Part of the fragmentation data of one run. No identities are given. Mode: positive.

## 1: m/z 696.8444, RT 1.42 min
peaks = [(424.743, 22), (492.714, 36), (560.594, 100), (628.618, 91), (649.855, 5), (650.529, 6), (669.520, 7), (673.828, 7), (678.219, 13), (678.737, 8)]

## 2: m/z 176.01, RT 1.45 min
peaks = [(129.872, 12), (131.919, 32), (139.983, 5), (143.939, 5), (145.968, 5), (148.032, 15), (154.897, 9), (158.004, 100), (158.973, 17), (167.024, 7)]

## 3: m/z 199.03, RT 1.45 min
peaks = [(68.911, 9), (82.891, 14), (95.002, 11), (96.928, 16), (106.999, 8), (121.030, 8), (157.941, 100), (163.050, 13), (171.035, 8), (181.032, 48)]

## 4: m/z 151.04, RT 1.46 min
peaks = [(109.849, 100), (127.837, 5), (129.880, 8), (131.946, 21), (132.975, 6), (139.143, 12)]

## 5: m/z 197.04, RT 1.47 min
peaks = [(134.948, 13), (136.991, 16), (140.947, 17), (150.875, 65), (154.963, 37), (169.128, 22), (178.007, 22), (178.987, 100), (180.015, 25), (188.001, 17)]

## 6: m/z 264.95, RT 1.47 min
peaks = [(158.984, 18), (196.886, 11), (204.922, 23), (218.999, 100), (223.854, 55), (236.992, 12), (246.164, 14), (247.101, 48), (248.150, 12), (256.059, 17)]

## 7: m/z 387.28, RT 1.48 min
peaks = [(214.084, 16), (318.741, 13), (329.176, 98), (330.197, 10), (343.250, 11), (369.082, 9), (370.060, 6), (377.651, 7), (378.252, 5), (387.282, 100)]

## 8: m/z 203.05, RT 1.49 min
peaks = [(142.999, 16), (156.918, 19), (159.196, 8), (170.969, 8), (173.961, 10), (175.111, 27), (184.007, 9), (184.941, 100), (186.032, 22), (193.796, 57)]

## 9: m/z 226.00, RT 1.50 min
peaks = [(180.105, 12), (181.008, 8), (181.944, 11), (183.860, 13), (184.928, 21), (197.974, 12), (207.140, 14), (208.004, 100), (209.206, 7), (217.247, 7)]

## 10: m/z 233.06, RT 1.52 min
peaks = [(143.032, 32), (173.044, 17), (187.083, 23), (191.066, 10), (197.093, 11), (205.061, 11), (215.059, 100), (216.130, 16), (224.053, 31), (233.061, 34)]

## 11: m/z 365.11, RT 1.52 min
peaks = [(174.101, 46), (203.062, 44), (275.058, 35), (305.045, 17), (318.860, 8), (346.230, 14), (347.051, 100), (348.187, 13), (355.790, 22), (356.709, 11)]

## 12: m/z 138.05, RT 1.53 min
peaks = [(71.997, 6), (81.954, 6), (95.913, 66), (96.911, 31), (109.990, 51), (110.988, 12), (116.960, 22), (119.920, 100), (120.984, 23), (125.829, 20)]

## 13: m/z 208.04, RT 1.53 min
peaks = [(164.018, 3), (166.047, 3), (166.857, 100), (178.020, 5), (179.943, 3), (184.779, 23), (187.132, 3), (190.003, 20), (191.036, 3), (199.053, 9)]

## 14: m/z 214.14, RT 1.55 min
peaks = [(153.978, 12), (158.016, 33), (169.989, 13), (171.019, 13), (171.989, 15), (172.869, 25), (184.106, 10), (196.000, 100), (196.979, 15), (204.898, 62)]

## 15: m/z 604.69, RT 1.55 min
peaks = [(530.034, 14), (541.462, 14), (546.053, 14), (558.971, 19), (572.911, 37), (585.507, 15), (586.178, 100), (587.268, 77), (595.439, 75), (596.210, 23)]

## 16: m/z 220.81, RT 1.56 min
peaks = [(160.919, 13), (170.083, 16), (174.973, 18), (176.086, 17), (178.000, 21), (184.052, 14), (192.159, 13), (199.955, 26), (202.059, 83), (202.999, 100)]

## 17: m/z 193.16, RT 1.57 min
peaks = [(151.816, 3), (156.046, 4), (157.090, 11), (174.085, 28), (175.065, 100), (183.832, 5)]

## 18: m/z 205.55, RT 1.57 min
peaks = [(146.046, 13), (159.012, 16), (163.044, 17), (164.093, 18), (175.193, 14), (176.948, 25), (178.174, 11), (185.032, 56), (187.063, 100), (187.979, 47)]

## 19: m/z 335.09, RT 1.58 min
peaks = [(173.103, 19), (202.968, 59), (245.012, 64), (259.882, 14), (275.194, 24), (288.972, 9), (299.141, 12), (317.079, 100), (318.127, 26), (325.937, 43)]

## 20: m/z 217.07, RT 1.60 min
peaks = [(143.008, 17), (154.912, 9), (157.063, 8), (171.024, 18), (173.090, 12), (175.947, 13), (188.987, 45), (198.048, 11), (198.999, 100), (208.197, 26)]

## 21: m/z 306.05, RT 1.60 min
peaks = [(173.028, 38), (245.055, 31), (246.045, 17), (260.163, 22), (265.067, 14), (274.840, 12), (287.052, 86), (288.101, 100), (289.096, 25), (297.259, 39)]

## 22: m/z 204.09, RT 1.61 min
peaks = [(126.054, 30), (144.133, 8), (158.097, 7), (161.903, 18), (162.935, 10), (167.908, 32), (185.980, 100), (186.966, 7), (195.238, 12), (204.087, 16)]

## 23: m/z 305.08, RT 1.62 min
peaks = [(172.939, 37), (215.077, 13), (245.079, 32), (268.974, 14), (283.211, 9), (286.170, 28), (287.044, 100), (288.224, 9), (295.155, 15), (295.872, 35)]

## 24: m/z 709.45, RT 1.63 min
peaks = [(555.912, 23), (558.982, 29), (656.114, 33), (665.255, 23), (667.831, 45), (673.185, 23), (691.077, 100), (691.657, 32), (692.259, 71), (699.938, 46)]

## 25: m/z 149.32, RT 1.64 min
peaks = [(104.007, 20), (105.847, 24), (107.033, 24), (107.955, 14), (121.036, 43), (121.926, 27), (128.988, 9), (130.918, 90), (132.039, 47), (140.002, 100)]

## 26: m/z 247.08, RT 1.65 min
peaks = [(156.936, 63), (186.925, 25), (201.015, 18), (203.162, 15), (215.003, 14), (217.051, 27), (228.130, 17), (228.957, 100), (230.068, 17), (237.780, 41)]

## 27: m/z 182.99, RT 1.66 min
peaks = [(138.857, 4), (140.933, 4), (141.856, 100), (153.045, 7), (154.942, 4), (162.007, 7), (165.035, 45), (165.905, 6), (173.135, 4), (174.147, 29)]

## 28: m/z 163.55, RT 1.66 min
peaks = [(120.853, 78), (121.910, 29), (132.902, 16), (134.944, 28), (136.125, 22), (142.936, 36), (144.954, 69), (145.963, 37), (154.173, 100), (155.118, 19)]

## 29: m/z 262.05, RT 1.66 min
peaks = [(216.132, 13), (220.979, 19), (225.957, 14), (230.112, 15), (231.129, 8), (234.143, 10), (243.090, 28), (243.973, 100), (245.087, 12), (252.997, 20)]

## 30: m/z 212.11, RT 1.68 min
peaks = [(140.082, 4), (166.099, 6), (170.102, 7), (170.972, 5), (176.087, 4), (176.942, 20), (182.091, 6), (184.095, 9), (193.969, 100), (195.041, 13)]

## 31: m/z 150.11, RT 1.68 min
peaks = [(87.978, 7), (108.883, 2), (113.942, 5), (122.016, 3), (123.008, 2), (129.163, 19), (131.973, 100), (141.057, 2)]

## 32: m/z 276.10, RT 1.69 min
peaks = [(216.971, 12), (230.039, 12), (232.087, 8), (234.121, 8), (234.843, 24), (240.076, 16), (245.196, 7), (248.063, 12), (257.279, 11), (258.037, 100)]

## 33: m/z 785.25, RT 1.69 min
peaks = [(650.893, 26), (663.364, 36), (681.042, 36), (698.110, 22), (721.737, 34), (735.628, 24), (749.079, 37), (753.199, 27), (758.210, 65), (767.235, 100)]

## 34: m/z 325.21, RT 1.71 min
peaks = [(212.050, 3), (226.874, 3), (265.071, 4), (268.097, 23), (269.147, 100), (271.021, 5), (279.066, 5), (289.089, 10), (306.996, 40), (308.100, 13)]

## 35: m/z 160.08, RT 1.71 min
peaks = [(100.088, 19), (101.889, 10), (114.076, 17), (116.993, 12), (117.920, 12), (128.166, 31), (129.041, 15), (131.995, 12), (141.947, 100), (142.881, 17)]

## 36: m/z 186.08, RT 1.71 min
peaks = [(125.963, 25), (128.056, 17), (138.005, 8), (140.080, 7), (141.938, 12), (143.944, 22), (144.924, 7), (158.150, 7), (167.985, 100), (169.090, 7)]

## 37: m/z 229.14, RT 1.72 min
peaks = [(128.975, 21), (141.141, 5), (142.016, 4), (146.859, 21), (183.106, 10), (193.107, 10), (200.853, 5), (211.066, 100), (212.188, 8), (220.247, 9)]

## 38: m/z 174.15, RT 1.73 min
peaks = [(97.963, 14), (113.977, 8), (116.023, 10), (131.953, 4), (132.936, 6), (138.041, 6), (141.895, 2), (156.058, 100), (156.977, 3)]

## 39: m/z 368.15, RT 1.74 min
peaks = [(204.041, 11), (286.159, 3), (296.192, 4), (322.242, 5), (327.356, 4), (332.031, 17), (349.058, 10), (350.059, 100), (351.059, 14), (359.137, 3)]

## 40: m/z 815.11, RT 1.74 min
peaks = [(717.006, 49), (726.234, 32), (737.153, 35), (743.654, 50), (765.537, 30), (768.678, 47), (783.075, 39), (796.288, 100), (796.989, 85), (797.727, 45)]

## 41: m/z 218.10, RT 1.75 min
peaks = [(126.014, 11), (167.946, 69), (176.067, 12), (176.921, 15), (182.167, 17), (185.938, 38), (190.181, 18), (199.988, 100), (201.143, 14), (209.040, 9)]

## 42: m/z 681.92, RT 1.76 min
peaks = [(581.177, 18), (585.073, 18), (592.237, 19), (600.499, 35), (637.340, 32), (645.212, 28), (646.948, 18), (663.184, 100), (664.106, 93), (665.280, 24)]

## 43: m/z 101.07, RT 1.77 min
peaks = [(55.909, 3), (58.914, 32), (59.927, 100), (72.964, 5), (73.989, 13), (82.910, 54), (83.948, 13)]

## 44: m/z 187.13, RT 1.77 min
peaks = [(60.008, 10), (124.988, 11), (127.013, 19), (140.931, 17), (145.827, 18), (154.943, 10), (156.932, 11), (158.904, 13), (168.959, 100), (169.910, 16)]

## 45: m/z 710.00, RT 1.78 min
peaks = [(577.070, 12), (610.102, 11), (638.273, 13), (665.386, 16), (666.104, 28), (687.534, 21), (691.131, 54), (692.148, 100), (693.176, 13), (697.201, 11)]

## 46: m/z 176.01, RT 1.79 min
peaks = [(87.902, 20), (98.990, 7), (115.956, 7), (129.892, 14), (134.967, 6), (143.949, 8), (148.058, 8), (157.045, 67), (157.979, 100), (159.065, 8)]

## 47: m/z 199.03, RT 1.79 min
peaks = [(80.944, 19), (82.953, 36), (94.951, 21), (96.981, 31), (106.956, 24), (111.009, 17), (120.994, 21), (157.921, 100), (163.078, 24), (181.044, 62)]

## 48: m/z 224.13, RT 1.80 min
peaks = [(164.112, 11), (164.945, 100), (178.065, 29), (180.149, 8), (182.100, 9), (182.871, 34), (196.028, 13), (206.008, 70), (207.063, 33), (224.132, 48)]

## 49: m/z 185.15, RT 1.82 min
peaks = [(85.039, 5), (124.939, 4), (138.971, 10), (142.870, 13), (143.909, 5), (149.022, 17), (152.991, 5), (156.966, 8), (167.071, 100), (167.891, 10)]

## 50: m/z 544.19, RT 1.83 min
peaks = [(454.119, 22), (477.532, 15), (482.322, 12), (499.320, 21), (500.421, 16), (502.724, 15), (522.896, 14), (526.074, 100), (526.989, 22), (535.022, 44)]

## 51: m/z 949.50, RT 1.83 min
peaks = [(485.486, 34), (771.194, 21), (784.112, 19), (816.853, 100), (823.252, 21), (868.893, 43), (887.249, 25), (913.218, 47), (930.593, 51), (931.157, 98)]

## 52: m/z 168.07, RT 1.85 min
peaks = [(98.054, 4), (109.044, 4), (123.039, 3), (124.012, 9), (125.950, 100), (126.985, 9), (137.971, 9), (140.038, 15), (150.030, 52), (151.024, 7)]

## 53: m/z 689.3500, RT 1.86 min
peaks = [(544.867, 17), (578.675, 41), (611.743, 17), (627.136, 23), (640.750, 23), (645.114, 30), (653.367, 32), (671.170, 100), (672.232, 18), (673.341, 25)]

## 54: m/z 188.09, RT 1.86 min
peaks = [(83.951, 9), (106.029, 6), (125.964, 35), (128.053, 30), (128.889, 9), (141.996, 15), (146.095, 15), (155.925, 14), (169.984, 100), (170.919, 7)]

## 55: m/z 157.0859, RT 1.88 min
peaks = [(96.890, 15), (110.975, 12), (113.856, 4), (114.975, 9), (115.879, 7), (120.951, 5), (124.957, 5), (129.037, 6), (138.886, 100), (139.987, 4)]

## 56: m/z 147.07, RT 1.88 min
peaks = [(72.961, 9), (76.997, 6), (84.954, 9), (86.956, 28), (100.923, 11), (105.952, 30), (115.046, 31), (118.968, 8), (128.928, 100), (130.041, 5)]

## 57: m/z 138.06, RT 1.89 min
peaks = [(68.979, 7), (81.955, 5), (93.020, 8), (94.890, 4), (95.955, 100), (96.857, 19), (109.972, 32), (119.892, 47), (120.933, 15), (122.974, 6)]

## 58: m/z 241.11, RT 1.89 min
peaks = [(159.056, 4), (169.107, 4), (176.951, 4), (181.107, 8), (195.189, 11), (197.156, 5), (205.164, 15), (208.940, 4), (213.237, 4), (223.046, 100)]

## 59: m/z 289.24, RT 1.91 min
peaks = [(144.968, 6), (218.228, 7), (231.076, 6), (243.116, 24), (245.279, 9), (247.102, 13), (253.253, 7), (261.089, 10), (271.072, 100), (272.182, 20)]

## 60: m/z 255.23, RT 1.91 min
peaks = [(167.014, 8), (195.032, 16), (196.011, 12), (196.928, 6), (209.016, 8), (213.030, 8), (219.041, 22), (227.086, 17), (237.049, 100), (237.932, 8)]

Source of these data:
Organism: Ircinia campana
Instrument: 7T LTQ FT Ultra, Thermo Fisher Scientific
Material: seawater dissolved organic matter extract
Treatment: exhalent seawater
Method: reverse phase LC, positive ESI, FT-ICR
Setting: near-shore hard bottom reef
Title: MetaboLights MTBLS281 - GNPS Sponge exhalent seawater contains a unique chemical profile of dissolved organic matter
